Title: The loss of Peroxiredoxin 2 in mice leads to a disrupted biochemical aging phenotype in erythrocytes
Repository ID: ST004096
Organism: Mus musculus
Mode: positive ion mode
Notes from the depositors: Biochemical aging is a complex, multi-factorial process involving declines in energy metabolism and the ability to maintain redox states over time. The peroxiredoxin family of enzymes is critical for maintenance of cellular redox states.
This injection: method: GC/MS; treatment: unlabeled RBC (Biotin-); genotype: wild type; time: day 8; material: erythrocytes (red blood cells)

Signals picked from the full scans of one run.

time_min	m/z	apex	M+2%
12.10	129.2	6.6e4	-
12.10	148.1	8.3e4	-
12.11	208.2	1.5e5	-
12.12	93.0	7.2e4	-
12.13	209.1	9.4e4	-
12.14	217.0	8.5e4	-
12.14	191.4	7.1e4	-
12.15	95.2	8.3e4	-
12.15	143.2	7.3e4	-
12.15	339.5	7.0e4	-
12.15	131.2	2.5e5	-
12.15	133.1	2.2e5	-
12.15	57.1	2.1e5	-
12.15	69.1	2.0e5	-
12.15	130.3	1.7e5	-
12.15	71.1	1.4e5	-
12.15	299.2	1.4e5	-
12.15	146.2	1.3e5	-
12.15	83.2	1.2e5	-
12.15	56.2	1.1e5	-
12.15	340.5	1.1e5	-
12.15	70.1	7.6e4	-
12.15	97.3	7.1e4	-
12.15	296.9	7.1e4	-
12.15	98.2	6.6e4	-
12.15	58.2	6.4e4	-
12.15	116.3	1.8e5	-
12.15	131.0	1.5e5	-
12.15	67.1	1.1e5	-
12.15	115.6	9.4e4	-
12.15	201.4	7.8e4	-
12.15	144.2	7.2e4	-
12.15	81.2	7.2e4	-
12.15	79.1	7.0e4	-
12.15	96.7	6.9e4	-
12.15	84.1	6.2e4	-
12.16	221.2	7.5e4	-
12.17	191.3	7.8e4	-
12.18	217.2	8.0e4	-
12.19	157.2	1.7e5	-
